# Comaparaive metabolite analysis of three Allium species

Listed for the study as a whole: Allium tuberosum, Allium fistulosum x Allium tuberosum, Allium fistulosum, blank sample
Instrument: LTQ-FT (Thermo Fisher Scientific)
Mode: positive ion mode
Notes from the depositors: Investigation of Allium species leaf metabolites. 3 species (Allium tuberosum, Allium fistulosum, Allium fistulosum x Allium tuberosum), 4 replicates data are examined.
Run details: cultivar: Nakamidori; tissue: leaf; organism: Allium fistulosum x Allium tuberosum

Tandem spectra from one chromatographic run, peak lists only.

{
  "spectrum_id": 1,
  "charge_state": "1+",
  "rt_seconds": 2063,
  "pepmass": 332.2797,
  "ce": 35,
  "ms2": [[268.347, 3], [296.292, 7], [314.207, 100]]
}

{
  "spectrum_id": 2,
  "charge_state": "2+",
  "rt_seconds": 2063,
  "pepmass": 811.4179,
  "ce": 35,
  "ms2": [[665.749, 7], [680.070, 47], [681.019, 11], [722.340, 8], [722.962, 8], [736.569, 100], [737.487, 18], [787.857, 10], [788.566, 11], [793.089, 7], [1065.474, 6], [1164.593, 17], [1165.556, 9], [1221.518, 7]]
}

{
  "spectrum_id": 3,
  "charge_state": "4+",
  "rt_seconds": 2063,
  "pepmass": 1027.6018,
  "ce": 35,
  "ms2": [[965.244, 17], [969.770, 49], [989.438, 16], [991.057, 37], [992.760, 24], [993.523, 35], [997.379, 16], [997.989, 100], [998.906, 28], [1103.953, 24], [1114.762, 22], [1115.956, 24], [1199.874, 25], [1256.569, 17]]
}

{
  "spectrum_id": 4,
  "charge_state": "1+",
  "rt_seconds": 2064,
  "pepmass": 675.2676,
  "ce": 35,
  "ms2": [[497.271, 3], [556.415, 2], [557.294, 3], [558.452, 1], [613.350, 1], [616.254, 8], [617.228, 2], [630.403, 2], [643.368, 42], [644.290, 89], [645.264, 52], [646.438, 6], [657.261, 100], [658.291, 32]]
}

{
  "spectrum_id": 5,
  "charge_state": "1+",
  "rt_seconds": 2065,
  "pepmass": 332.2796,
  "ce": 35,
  "ms2": [[268.267, 3], [296.310, 7], [314.225, 100]]
}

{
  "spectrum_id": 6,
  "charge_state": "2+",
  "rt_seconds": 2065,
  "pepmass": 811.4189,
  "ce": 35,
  "ms2": [[665.789, 6], [666.518, 8], [680.074, 45], [680.990, 10], [722.637, 11], [736.605, 100], [737.579, 15], [788.113, 20], [793.197, 6], [801.808, 8], [1065.384, 8], [1164.576, 15], [1165.542, 9], [1221.561, 6]]
}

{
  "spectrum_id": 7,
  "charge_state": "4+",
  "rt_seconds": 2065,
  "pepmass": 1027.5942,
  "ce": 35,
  "ms2": [[882.709, 11], [939.193, 23], [965.393, 14], [969.396, 42], [988.084, 11], [989.117, 19], [990.909, 17], [991.786, 26], [993.177, 45], [997.724, 100], [998.418, 21], [1065.360, 14], [1114.261, 12], [1199.957, 18]]
}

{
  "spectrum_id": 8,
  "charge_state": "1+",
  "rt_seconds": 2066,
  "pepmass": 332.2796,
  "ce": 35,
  "ms2": [[251.309, 1], [268.257, 3], [296.286, 8], [314.223, 100]]
}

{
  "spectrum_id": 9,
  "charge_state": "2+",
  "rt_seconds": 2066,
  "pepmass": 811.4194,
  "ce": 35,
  "ms2": [[665.868, 8], [666.627, 7], [680.123, 46], [681.024, 9], [722.385, 8], [723.123, 7], [736.597, 100], [737.496, 21], [788.152, 19], [789.053, 8], [793.199, 8], [801.742, 8], [1164.590, 15], [1165.593, 9]]
}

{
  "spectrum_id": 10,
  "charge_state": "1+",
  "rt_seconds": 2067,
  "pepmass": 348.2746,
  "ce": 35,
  "ms2": [[257.166, 3], [284.170, 4], [294.234, 3], [302.200, 4], [312.302, 4], [330.215, 100]]
}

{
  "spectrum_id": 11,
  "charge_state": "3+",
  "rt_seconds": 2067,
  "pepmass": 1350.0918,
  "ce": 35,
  "ms2": [[489.085, 4], [652.010, 9], [765.170, 9], [1078.226, 4], [1132.828, 5], [1198.919, 5], [1402.845, 4], [1403.453, 7], [1476.625, 23], [1633.118, 3], [1641.716, 15], [1642.322, 100], [1698.825, 10], [1780.538, 4]]
}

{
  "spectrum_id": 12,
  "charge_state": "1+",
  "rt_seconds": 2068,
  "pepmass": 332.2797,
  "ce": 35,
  "ms2": [[268.267, 3], [296.271, 7], [314.239, 100]]
}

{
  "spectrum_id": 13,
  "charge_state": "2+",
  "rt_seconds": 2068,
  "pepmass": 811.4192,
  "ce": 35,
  "ms2": [[665.874, 9], [666.530, 9], [680.140, 50], [681.076, 8], [723.104, 7], [736.604, 100], [737.483, 19], [788.128, 16], [793.563, 8], [801.723, 8], [1065.461, 7], [1164.495, 16], [1165.550, 11], [1221.565, 7]]
}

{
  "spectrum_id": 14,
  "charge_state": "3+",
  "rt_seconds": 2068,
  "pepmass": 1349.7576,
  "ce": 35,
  "ms2": [[488.987, 5], [652.076, 10], [765.050, 7], [1132.594, 3], [1199.019, 5], [1403.227, 5], [1476.576, 16], [1477.339, 3], [1633.677, 3], [1641.729, 15], [1642.429, 100], [1698.554, 4], [1699.165, 7], [1780.348, 6]]
}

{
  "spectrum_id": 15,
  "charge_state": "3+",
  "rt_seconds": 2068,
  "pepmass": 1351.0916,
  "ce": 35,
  "ms2": [[489.152, 3], [652.031, 8], [765.111, 5], [766.115, 3], [1095.760, 2], [1133.134, 3], [1199.082, 2], [1403.120, 6], [1404.017, 4], [1476.714, 9], [1477.452, 14], [1641.990, 11], [1642.842, 100], [1699.441, 9]]
}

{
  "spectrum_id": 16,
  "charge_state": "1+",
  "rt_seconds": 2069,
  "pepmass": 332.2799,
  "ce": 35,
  "ms2": [[268.254, 3], [296.328, 6], [314.239, 100]]
}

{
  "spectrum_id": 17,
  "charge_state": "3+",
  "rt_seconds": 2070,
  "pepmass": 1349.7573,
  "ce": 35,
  "ms2": [[488.995, 5], [652.109, 9], [765.167, 8], [1079.049, 3], [1132.856, 4], [1199.311, 2], [1402.926, 4], [1476.624, 18], [1477.389, 3], [1549.944, 3], [1593.525, 2], [1641.683, 11], [1642.437, 100], [1698.799, 12]]
}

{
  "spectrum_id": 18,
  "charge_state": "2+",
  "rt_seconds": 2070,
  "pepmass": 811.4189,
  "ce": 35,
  "ms2": [[666.072, 19], [679.833, 47], [680.566, 40], [722.700, 18], [727.833, 9], [736.318, 100], [737.001, 88], [788.108, 28], [793.608, 11], [801.647, 9], [1065.506, 13], [1164.535, 26], [1165.538, 14], [1221.554, 11]]
}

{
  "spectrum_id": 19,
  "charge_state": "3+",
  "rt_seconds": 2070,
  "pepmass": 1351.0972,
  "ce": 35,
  "ms2": [[489.017, 4], [652.091, 7], [653.064, 3], [765.031, 6], [1095.516, 4], [1133.147, 5], [1199.468, 3], [1403.527, 5], [1476.578, 9], [1477.283, 10], [1641.787, 7], [1642.778, 100], [1699.175, 10], [1700.105, 3]]
}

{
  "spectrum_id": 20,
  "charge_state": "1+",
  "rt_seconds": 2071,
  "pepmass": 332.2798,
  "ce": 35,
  "ms2": [[268.240, 3], [296.260, 7], [314.180, 100]]
}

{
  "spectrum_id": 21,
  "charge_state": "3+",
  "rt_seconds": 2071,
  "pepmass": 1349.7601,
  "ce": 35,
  "ms2": [[489.068, 5], [652.064, 9], [765.093, 7], [1078.149, 3], [1095.162, 5], [1132.731, 5], [1199.166, 3], [1403.196, 8], [1476.094, 4], [1476.721, 20], [1641.537, 5], [1642.317, 100], [1698.380, 6], [1699.002, 6]]
}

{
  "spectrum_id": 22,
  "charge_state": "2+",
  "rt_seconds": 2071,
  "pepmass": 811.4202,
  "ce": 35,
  "ms2": [[666.102, 21], [679.794, 39], [680.541, 46], [722.450, 15], [723.236, 8], [736.323, 87], [736.989, 100], [788.087, 26], [793.168, 11], [801.776, 12], [1065.490, 10], [1164.468, 25], [1165.510, 14], [1221.572, 10]]
}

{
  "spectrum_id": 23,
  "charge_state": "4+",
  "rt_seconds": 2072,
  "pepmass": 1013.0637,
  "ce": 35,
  "ms2": [[652.065, 11], [764.987, 14], [902.687, 4], [984.781, 21], [1064.208, 16], [1095.261, 100], [1096.758, 5], [1113.770, 14], [1132.843, 28], [1186.845, 15], [1187.469, 9], [1198.541, 5], [1199.215, 8], [1353.424, 7]]
}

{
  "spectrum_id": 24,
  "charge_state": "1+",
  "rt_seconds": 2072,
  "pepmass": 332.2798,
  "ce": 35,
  "ms2": [[268.335, 3], [296.225, 8], [314.165, 100]]
}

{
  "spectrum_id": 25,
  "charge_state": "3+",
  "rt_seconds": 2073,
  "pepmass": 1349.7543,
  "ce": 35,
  "ms2": [[489.088, 4], [652.037, 9], [764.957, 6], [766.272, 2], [1095.303, 3], [1132.758, 6], [1133.367, 2], [1198.927, 3], [1403.103, 6], [1476.557, 19], [1477.425, 4], [1641.885, 26], [1642.533, 100], [1698.926, 15]]
}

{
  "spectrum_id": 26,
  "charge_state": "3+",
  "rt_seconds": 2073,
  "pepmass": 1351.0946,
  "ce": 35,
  "ms2": [[489.076, 4], [652.033, 7], [653.151, 2], [765.080, 5], [1133.252, 4], [1403.135, 4], [1476.614, 7], [1477.244, 9], [1477.891, 3], [1641.644, 2], [1642.808, 100], [1698.696, 2], [1699.690, 6], [1780.886, 2]]
}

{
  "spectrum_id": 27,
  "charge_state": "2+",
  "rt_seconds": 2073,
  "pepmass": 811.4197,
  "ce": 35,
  "ms2": [[666.095, 21], [679.877, 49], [680.528, 46], [722.636, 22], [736.353, 90], [737.026, 100], [788.146, 26], [793.316, 16], [801.670, 10], [1065.533, 12], [1164.542, 28], [1165.485, 15], [1221.536, 11], [1222.632, 10]]
}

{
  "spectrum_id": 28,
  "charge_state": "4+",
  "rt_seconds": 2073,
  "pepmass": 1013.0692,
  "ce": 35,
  "ms2": [[488.911, 6], [652.041, 7], [765.064, 16], [766.133, 8], [902.622, 12], [984.878, 17], [1064.028, 6], [1064.781, 17], [1095.064, 100], [1096.030, 20], [1113.870, 10], [1132.822, 25], [1187.125, 14], [1198.877, 10]]
}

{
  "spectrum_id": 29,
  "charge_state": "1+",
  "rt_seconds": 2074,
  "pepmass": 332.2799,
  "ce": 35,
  "ms2": [[268.227, 3], [296.269, 7], [314.231, 100]]
}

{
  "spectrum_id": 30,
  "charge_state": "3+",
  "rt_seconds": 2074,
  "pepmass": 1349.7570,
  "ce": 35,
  "ms2": [[489.014, 3], [652.022, 11], [765.224, 6], [766.311, 3], [1095.153, 3], [1132.933, 7], [1199.330, 3], [1402.883, 7], [1476.567, 31], [1641.940, 35], [1642.560, 100], [1698.854, 16], [1699.685, 4], [1780.291, 4]]
}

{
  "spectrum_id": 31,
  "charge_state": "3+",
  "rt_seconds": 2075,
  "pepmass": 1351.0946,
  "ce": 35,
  "ms2": [[488.986, 5], [652.050, 8], [653.080, 3], [765.039, 5], [766.079, 3], [1095.516, 3], [1133.167, 5], [1198.955, 3], [1403.622, 6], [1476.521, 8], [1477.394, 11], [1641.891, 8], [1642.885, 100], [1699.175, 9]]
}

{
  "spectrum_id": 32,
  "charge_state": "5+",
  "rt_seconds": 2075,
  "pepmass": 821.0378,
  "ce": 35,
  "ms2": [[660.896, 20], [699.626, 13], [713.756, 44], [749.140, 57], [756.107, 32], [850.161, 29], [906.792, 17], [988.053, 23], [990.740, 17], [1061.662, 79], [1062.563, 37], [1145.708, 100], [1146.629, 37], [1237.684, 13]]
}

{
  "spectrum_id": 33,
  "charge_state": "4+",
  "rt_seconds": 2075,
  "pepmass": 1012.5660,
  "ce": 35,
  "ms2": [[652.081, 7], [764.938, 12], [766.216, 7], [902.679, 6], [984.737, 22], [990.658, 4], [1064.109, 10], [1064.864, 9], [1095.119, 100], [1096.319, 7], [1114.061, 9], [1132.791, 16], [1187.177, 22], [1198.649, 4]]
}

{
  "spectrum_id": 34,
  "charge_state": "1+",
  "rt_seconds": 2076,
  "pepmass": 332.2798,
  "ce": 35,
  "ms2": [[268.234, 3], [296.260, 7], [314.161, 100]]
}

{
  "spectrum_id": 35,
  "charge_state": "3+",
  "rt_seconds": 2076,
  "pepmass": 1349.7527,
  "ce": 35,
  "ms2": [[489.063, 4], [651.954, 9], [765.155, 8], [1095.242, 3], [1132.836, 5], [1403.303, 6], [1476.494, 15], [1477.427, 6], [1550.593, 3], [1593.853, 3], [1641.920, 24], [1642.565, 100], [1644.013, 3], [1698.891, 8]]
}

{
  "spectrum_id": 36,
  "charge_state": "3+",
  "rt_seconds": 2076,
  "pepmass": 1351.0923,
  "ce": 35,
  "ms2": [[489.033, 4], [652.009, 7], [653.015, 2], [765.115, 5], [1095.531, 4], [1133.155, 5], [1199.010, 3], [1403.490, 3], [1477.171, 17], [1594.135, 2], [1641.791, 5], [1642.794, 100], [1699.173, 6], [1699.932, 2]]
}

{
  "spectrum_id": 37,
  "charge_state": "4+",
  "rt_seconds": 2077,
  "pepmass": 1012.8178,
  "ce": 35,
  "ms2": [[489.119, 5], [652.148, 9], [765.038, 15], [902.608, 8], [935.467, 10], [984.505, 19], [989.195, 5], [990.584, 7], [1064.281, 13], [1094.825, 100], [1113.687, 7], [1132.616, 41], [1186.871, 34], [1198.571, 9]]
}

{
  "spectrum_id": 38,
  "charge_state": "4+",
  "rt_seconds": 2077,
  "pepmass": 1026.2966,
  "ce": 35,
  "ms2": [[882.224, 13], [932.202, 12], [938.311, 14], [939.060, 10], [968.756, 42], [988.152, 23], [990.411, 20], [991.185, 16], [992.267, 14], [992.885, 9], [997.036, 100], [1064.239, 9], [1114.236, 11], [1198.941, 18]]
}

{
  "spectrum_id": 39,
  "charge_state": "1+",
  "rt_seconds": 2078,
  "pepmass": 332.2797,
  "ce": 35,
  "ms2": [[268.329, 2], [296.363, 6], [314.204, 100]]
}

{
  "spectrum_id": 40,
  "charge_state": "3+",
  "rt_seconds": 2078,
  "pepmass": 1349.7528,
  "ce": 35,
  "ms2": [[488.984, 4], [651.987, 10], [765.049, 7], [1095.232, 5], [1132.877, 6], [1199.249, 3], [1402.741, 4], [1403.487, 2], [1476.594, 21], [1477.389, 3], [1642.226, 100], [1643.069, 11], [1698.641, 6], [1699.367, 3]]
}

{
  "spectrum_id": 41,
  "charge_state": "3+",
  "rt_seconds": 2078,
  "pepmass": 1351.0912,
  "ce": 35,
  "ms2": [[489.039, 3], [652.022, 8], [653.028, 3], [765.013, 7], [765.990, 3], [1133.144, 4], [1199.302, 3], [1403.699, 4], [1476.526, 9], [1477.175, 10], [1550.222, 2], [1641.792, 5], [1642.749, 100], [1699.093, 9]]
}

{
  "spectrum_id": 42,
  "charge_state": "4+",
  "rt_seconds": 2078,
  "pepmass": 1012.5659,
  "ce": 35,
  "ms2": [[489.100, 8], [652.010, 15], [765.051, 16], [766.130, 9], [902.802, 8], [935.870, 9], [984.536, 10], [990.746, 7], [1064.930, 9], [1094.755, 8], [1095.407, 100], [1113.904, 12], [1133.006, 44], [1187.225, 26]]
}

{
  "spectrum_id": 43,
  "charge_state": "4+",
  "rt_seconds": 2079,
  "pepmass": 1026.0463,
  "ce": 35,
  "ms2": [[882.112, 18], [938.613, 18], [964.494, 13], [968.922, 27], [987.872, 18], [988.631, 22], [990.187, 18], [991.178, 23], [992.485, 16], [993.164, 12], [997.270, 100], [1064.881, 14], [1114.327, 11], [1198.812, 18]]
}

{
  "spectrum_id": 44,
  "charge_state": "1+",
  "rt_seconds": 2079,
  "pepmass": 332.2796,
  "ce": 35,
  "ms2": [[268.275, 2], [296.257, 6], [314.172, 100]]
}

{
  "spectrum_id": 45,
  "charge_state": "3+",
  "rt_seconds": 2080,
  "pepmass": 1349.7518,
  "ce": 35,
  "ms2": [[488.961, 5], [652.025, 8], [765.247, 4], [1095.537, 4], [1132.861, 4], [1199.025, 6], [1403.084, 8], [1476.500, 16], [1477.373, 3], [1550.082, 3], [1641.603, 9], [1642.401, 100], [1698.916, 12], [1780.504, 4]]
}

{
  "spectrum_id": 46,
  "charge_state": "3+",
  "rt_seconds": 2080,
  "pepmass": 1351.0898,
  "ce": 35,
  "ms2": [[488.992, 4], [652.083, 12], [653.130, 3], [765.146, 7], [1133.335, 5], [1403.428, 6], [1476.520, 7], [1477.192, 15], [1477.814, 5], [1642.007, 14], [1642.737, 100], [1643.489, 21], [1644.269, 3], [1699.333, 9]]
}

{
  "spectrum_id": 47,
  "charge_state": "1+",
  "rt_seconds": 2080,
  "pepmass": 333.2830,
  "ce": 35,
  "ms2": [[269.204, 3], [297.325, 6], [315.158, 100]]
}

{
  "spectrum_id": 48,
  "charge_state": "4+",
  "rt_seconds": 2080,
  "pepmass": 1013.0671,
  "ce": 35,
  "ms2": [[652.015, 8], [764.795, 9], [765.439, 7], [935.829, 7], [982.299, 6], [984.731, 19], [1064.135, 11], [1077.918, 4], [1095.119, 100], [1097.175, 5], [1132.759, 29], [1181.674, 4], [1186.789, 7], [1198.919, 20]]
}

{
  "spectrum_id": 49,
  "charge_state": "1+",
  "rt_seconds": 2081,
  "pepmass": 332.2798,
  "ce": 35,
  "ms2": [[268.339, 1], [296.233, 5], [314.183, 100]]
}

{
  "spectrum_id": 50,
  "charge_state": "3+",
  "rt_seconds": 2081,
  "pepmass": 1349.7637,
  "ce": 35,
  "ms2": [[489.069, 6], [652.008, 7], [764.673, 3], [765.332, 3], [1132.936, 7], [1402.993, 4], [1476.563, 24], [1550.243, 5], [1633.672, 3], [1641.763, 13], [1642.469, 100], [1643.802, 4], [1698.592, 4], [1699.205, 7]]
}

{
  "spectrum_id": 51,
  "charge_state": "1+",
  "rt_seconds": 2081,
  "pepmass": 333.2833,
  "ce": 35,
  "ms2": [[296.209, 1], [297.351, 5], [314.364, 19], [315.249, 100]]
}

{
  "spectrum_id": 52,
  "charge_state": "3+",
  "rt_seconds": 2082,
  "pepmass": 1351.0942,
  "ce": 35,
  "ms2": [[488.962, 6], [651.998, 11], [653.076, 4], [765.156, 9], [1095.403, 4], [1133.195, 11], [1403.482, 7], [1476.981, 33], [1477.828, 6], [1641.770, 17], [1642.426, 67], [1643.133, 100], [1698.745, 6], [1699.660, 10]]
}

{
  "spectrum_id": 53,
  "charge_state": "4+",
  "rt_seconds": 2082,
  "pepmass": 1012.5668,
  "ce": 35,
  "ms2": [[489.035, 4], [652.093, 11], [764.979, 22], [902.644, 4], [935.703, 5], [984.633, 14], [1064.186, 9], [1095.057, 100], [1096.076, 7], [1113.703, 5], [1132.679, 31], [1186.948, 28], [1198.577, 7], [1353.289, 7]]
}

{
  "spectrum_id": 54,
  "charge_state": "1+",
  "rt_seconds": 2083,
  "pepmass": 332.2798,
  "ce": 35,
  "ms2": [[296.341, 3], [314.211, 100]]
}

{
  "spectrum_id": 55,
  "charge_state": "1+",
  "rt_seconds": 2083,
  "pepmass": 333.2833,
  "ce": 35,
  "ms2": [[269.348, 1], [296.374, 2], [297.261, 3], [314.334, 23], [315.237, 100]]
}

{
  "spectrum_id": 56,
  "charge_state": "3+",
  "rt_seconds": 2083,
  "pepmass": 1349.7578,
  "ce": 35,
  "ms2": [[489.032, 4], [652.024, 9], [765.130, 7], [1095.108, 4], [1132.756, 5], [1198.864, 3], [1402.706, 3], [1476.264, 7], [1476.872, 17], [1593.630, 3], [1641.740, 9], [1642.427, 100], [1698.850, 6], [1699.584, 5]]
}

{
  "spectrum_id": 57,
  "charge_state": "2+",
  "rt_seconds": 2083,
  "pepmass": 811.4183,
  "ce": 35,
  "ms2": [[665.958, 10], [679.793, 25], [680.514, 26], [722.640, 14], [736.547, 100], [737.531, 18], [788.104, 17], [789.060, 6], [793.245, 9], [801.739, 6], [1065.532, 6], [1164.530, 15], [1165.520, 10], [1221.547, 7]]
}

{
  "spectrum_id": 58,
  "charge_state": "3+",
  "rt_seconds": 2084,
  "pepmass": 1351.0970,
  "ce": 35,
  "ms2": [[489.140, 3], [652.020, 7], [653.081, 2], [765.106, 6], [766.136, 2], [1133.224, 5], [1198.981, 3], [1403.468, 7], [1476.586, 9], [1477.444, 11], [1641.925, 10], [1642.886, 100], [1699.582, 9], [1780.768, 3]]
}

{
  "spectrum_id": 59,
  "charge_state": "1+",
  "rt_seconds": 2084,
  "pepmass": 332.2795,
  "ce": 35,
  "ms2": [[268.345, 1], [296.298, 3], [314.207, 100]]
}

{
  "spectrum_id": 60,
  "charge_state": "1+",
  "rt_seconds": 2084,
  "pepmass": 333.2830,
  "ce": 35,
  "ms2": [[269.244, 2], [296.358, 2], [297.285, 4], [314.231, 20], [315.250, 100]]
}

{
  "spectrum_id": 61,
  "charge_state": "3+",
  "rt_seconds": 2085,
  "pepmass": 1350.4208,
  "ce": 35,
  "ms2": [[489.002, 6], [652.055, 9], [765.165, 7], [1095.069, 2], [1132.853, 6], [1198.818, 5], [1403.338, 4], [1476.699, 13], [1549.992, 3], [1593.775, 4], [1641.434, 2], [1642.259, 100], [1698.519, 4], [1699.187, 4]]
}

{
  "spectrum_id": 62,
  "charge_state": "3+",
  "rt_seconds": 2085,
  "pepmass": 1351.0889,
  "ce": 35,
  "ms2": [[489.096, 4], [651.963, 7], [653.084, 3], [765.139, 4], [766.143, 3], [1095.696, 3], [1198.883, 3], [1403.224, 4], [1404.001, 2], [1477.145, 19], [1641.889, 8], [1642.885, 100], [1698.717, 3], [1699.433, 6]]
}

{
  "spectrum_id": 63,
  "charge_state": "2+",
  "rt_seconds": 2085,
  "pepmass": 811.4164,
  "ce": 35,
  "ms2": [[666.067, 22], [679.831, 46], [680.574, 45], [722.638, 21], [736.296, 89], [737.067, 100], [788.032, 30], [793.569, 11], [801.763, 10], [1065.504, 11], [1164.537, 27], [1165.618, 18], [1221.599, 8], [1222.610, 8]]
}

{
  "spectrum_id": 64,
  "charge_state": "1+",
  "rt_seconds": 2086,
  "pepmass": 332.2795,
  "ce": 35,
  "ms2": [[268.338, 1], [296.361, 5], [314.195, 100]]
}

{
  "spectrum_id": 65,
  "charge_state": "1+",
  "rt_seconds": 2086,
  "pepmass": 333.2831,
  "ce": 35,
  "ms2": [[269.397, 1], [296.241, 1], [297.264, 3], [314.401, 17], [315.241, 100]]
}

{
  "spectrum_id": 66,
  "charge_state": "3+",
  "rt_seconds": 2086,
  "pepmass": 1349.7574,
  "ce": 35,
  "ms2": [[489.083, 4], [652.048, 8], [653.137, 2], [765.195, 7], [1132.869, 5], [1198.886, 4], [1403.263, 3], [1476.532, 16], [1477.305, 3], [1641.698, 13], [1642.369, 100], [1644.184, 2], [1698.755, 7], [1780.676, 3]]
}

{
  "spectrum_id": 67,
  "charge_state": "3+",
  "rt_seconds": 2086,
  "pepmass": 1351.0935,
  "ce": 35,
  "ms2": [[489.103, 3], [652.025, 8], [653.122, 3], [765.082, 6], [1095.539, 3], [1199.288, 4], [1403.095, 3], [1403.980, 3], [1477.025, 17], [1477.834, 4], [1641.798, 4], [1642.809, 100], [1698.693, 3], [1699.474, 7]]
}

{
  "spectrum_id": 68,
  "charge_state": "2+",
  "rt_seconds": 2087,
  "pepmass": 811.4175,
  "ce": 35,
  "ms2": [[666.097, 11], [679.851, 28], [680.564, 26], [722.657, 14], [727.702, 6], [736.637, 100], [737.561, 13], [788.161, 19], [1065.506, 7], [1164.569, 16], [1165.546, 9], [1166.599, 5], [1221.558, 8], [1222.594, 5]]
}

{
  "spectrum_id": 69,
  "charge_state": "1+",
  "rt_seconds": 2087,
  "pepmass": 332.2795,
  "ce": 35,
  "ms2": [[268.179, 2], [296.355, 5], [314.230, 100]]
}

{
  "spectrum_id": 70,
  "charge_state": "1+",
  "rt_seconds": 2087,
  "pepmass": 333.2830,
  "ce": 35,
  "ms2": [[269.277, 2], [296.324, 2], [297.360, 5], [314.261, 20], [315.249, 100]]
}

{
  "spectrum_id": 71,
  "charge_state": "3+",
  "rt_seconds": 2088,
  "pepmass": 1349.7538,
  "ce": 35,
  "ms2": [[489.054, 4], [651.973, 7], [765.139, 10], [1077.955, 4], [1095.344, 4], [1113.900, 3], [1132.894, 5], [1199.183, 8], [1403.148, 8], [1476.780, 18], [1633.734, 3], [1641.919, 38], [1642.570, 100], [1698.942, 10]]
}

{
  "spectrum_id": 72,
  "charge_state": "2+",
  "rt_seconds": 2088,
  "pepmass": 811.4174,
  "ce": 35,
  "ms2": [[665.728, 15], [666.530, 15], [680.119, 89], [681.062, 13], [722.677, 20], [736.301, 99], [737.034, 100], [788.158, 27], [793.695, 9], [801.793, 12], [1065.505, 10], [1164.489, 30], [1165.531, 20], [1222.544, 10]]
}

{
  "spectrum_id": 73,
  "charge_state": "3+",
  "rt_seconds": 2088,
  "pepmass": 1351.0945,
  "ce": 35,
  "ms2": [[489.013, 3], [652.121, 8], [765.096, 6], [766.199, 3], [1095.399, 3], [1132.881, 3], [1198.881, 3], [1403.733, 4], [1476.583, 9], [1477.384, 11], [1550.609, 3], [1642.049, 17], [1642.877, 100], [1699.447, 8]]
}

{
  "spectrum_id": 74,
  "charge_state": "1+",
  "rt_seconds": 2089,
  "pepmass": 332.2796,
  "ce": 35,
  "ms2": [[296.236, 6], [314.206, 100]]
}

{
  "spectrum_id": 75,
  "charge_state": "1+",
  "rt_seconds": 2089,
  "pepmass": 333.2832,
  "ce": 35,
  "ms2": [[268.268, 1], [269.244, 2], [296.367, 3], [314.348, 24], [315.245, 100]]
}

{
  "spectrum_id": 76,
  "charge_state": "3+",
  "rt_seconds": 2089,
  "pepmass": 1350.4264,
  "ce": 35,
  "ms2": [[489.105, 4], [652.119, 12], [764.969, 7], [1064.028, 4], [1078.004, 5], [1095.054, 4], [1199.238, 4], [1402.668, 5], [1403.472, 6], [1476.547, 31], [1477.547, 4], [1641.893, 44], [1642.504, 100], [1698.845, 17]]
}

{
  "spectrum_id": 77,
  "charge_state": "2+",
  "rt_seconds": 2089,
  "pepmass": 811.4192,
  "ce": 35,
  "ms2": [[666.064, 12], [680.070, 54], [681.053, 11], [722.640, 13], [736.583, 100], [737.511, 20], [787.799, 9], [788.482, 10], [793.186, 8], [801.799, 8], [1065.458, 7], [1164.536, 15], [1165.553, 10], [1221.530, 7]]
}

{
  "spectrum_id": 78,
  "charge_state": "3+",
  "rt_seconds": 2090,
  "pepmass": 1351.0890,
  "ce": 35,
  "ms2": [[489.058, 3], [652.083, 8], [765.143, 5], [1095.823, 4], [1132.891, 3], [1133.504, 4], [1199.032, 4], [1403.258, 3], [1403.951, 3], [1477.111, 13], [1477.952, 3], [1641.834, 4], [1642.832, 100], [1699.625, 8]]
}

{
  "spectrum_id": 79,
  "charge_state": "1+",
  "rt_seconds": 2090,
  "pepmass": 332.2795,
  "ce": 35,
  "ms2": [[296.173, 6], [314.234, 100]]
}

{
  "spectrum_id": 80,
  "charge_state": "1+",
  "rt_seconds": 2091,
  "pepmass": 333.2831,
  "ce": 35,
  "ms2": [[268.226, 1], [269.270, 3], [296.317, 4], [297.326, 8], [314.320, 29], [315.214, 100]]
}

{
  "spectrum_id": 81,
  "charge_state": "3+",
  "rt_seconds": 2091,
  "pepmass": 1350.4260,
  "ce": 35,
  "ms2": [[489.037, 4], [652.127, 11], [1064.087, 3], [1132.803, 4], [1198.782, 6], [1403.152, 7], [1476.571, 22], [1477.232, 13], [1633.556, 4], [1642.234, 100], [1642.936, 34], [1643.743, 7], [1699.102, 17], [1780.575, 6]]
}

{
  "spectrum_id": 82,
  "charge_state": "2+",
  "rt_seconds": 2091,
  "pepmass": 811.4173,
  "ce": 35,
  "ms2": [[666.040, 9], [680.089, 49], [681.093, 8], [722.615, 10], [736.634, 100], [737.530, 15], [787.880, 11], [788.551, 10], [793.221, 8], [802.056, 4], [1065.477, 6], [1164.519, 16], [1165.475, 11], [1221.521, 5]]
}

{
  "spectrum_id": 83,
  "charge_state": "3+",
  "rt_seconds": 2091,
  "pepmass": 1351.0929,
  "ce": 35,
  "ms2": [[488.984, 4], [652.006, 7], [765.094, 5], [1095.520, 4], [1133.332, 4], [1199.290, 3], [1403.418, 7], [1476.703, 8], [1477.455, 10], [1641.830, 9], [1642.842, 100], [1698.767, 3], [1699.404, 5], [1700.109, 3]]
}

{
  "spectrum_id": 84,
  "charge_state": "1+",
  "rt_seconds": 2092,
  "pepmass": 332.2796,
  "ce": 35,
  "ms2": [[268.257, 5], [296.317, 9], [314.198, 100]]
}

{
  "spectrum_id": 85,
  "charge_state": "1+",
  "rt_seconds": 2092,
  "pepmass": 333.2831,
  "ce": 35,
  "ms2": [[269.228, 5], [296.289, 4], [297.260, 12], [315.268, 100]]
}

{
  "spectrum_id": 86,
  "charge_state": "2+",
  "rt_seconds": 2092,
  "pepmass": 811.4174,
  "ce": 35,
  "ms2": [[665.977, 14], [680.042, 48], [681.024, 10], [722.684, 14], [736.561, 100], [737.496, 21], [788.071, 16], [788.870, 7], [793.102, 6], [801.739, 8], [1065.461, 8], [1164.574, 16], [1165.531, 10], [1221.586, 8]]
}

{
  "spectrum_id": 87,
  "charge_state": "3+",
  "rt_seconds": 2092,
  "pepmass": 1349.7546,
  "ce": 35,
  "ms2": [[489.010, 6], [652.083, 13], [653.072, 3], [765.107, 11], [766.201, 4], [1133.093, 10], [1403.109, 6], [1476.755, 26], [1477.467, 8], [1550.204, 5], [1641.720, 11], [1642.323, 100], [1643.034, 52], [1699.023, 19]]
}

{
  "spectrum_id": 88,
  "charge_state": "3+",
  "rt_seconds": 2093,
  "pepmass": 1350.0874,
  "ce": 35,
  "ms2": [[488.604, 16], [559.952, 5], [766.469, 16], [1052.723, 3], [1064.700, 18], [1140.539, 21], [1243.305, 7], [1402.925, 10], [1642.387, 100], [1699.514, 24]]
}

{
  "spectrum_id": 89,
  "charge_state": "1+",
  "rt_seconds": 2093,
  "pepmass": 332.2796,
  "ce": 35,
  "ms2": [[251.169, 1], [268.242, 5], [296.368, 14], [314.247, 100]]
}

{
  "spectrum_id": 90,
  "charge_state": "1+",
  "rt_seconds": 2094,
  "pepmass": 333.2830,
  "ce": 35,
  "ms2": [[252.282, 1], [268.082, 2], [269.311, 6], [296.295, 3], [297.346, 16], [315.226, 100]]
}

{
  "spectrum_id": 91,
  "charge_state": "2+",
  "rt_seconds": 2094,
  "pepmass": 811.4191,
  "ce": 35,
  "ms2": [[666.083, 11], [680.056, 43], [680.980, 8], [722.673, 12], [736.593, 100], [737.468, 15], [787.812, 9], [788.550, 13], [793.148, 8], [801.721, 6], [1065.415, 6], [1164.523, 14], [1165.575, 9], [1221.518, 7]]
}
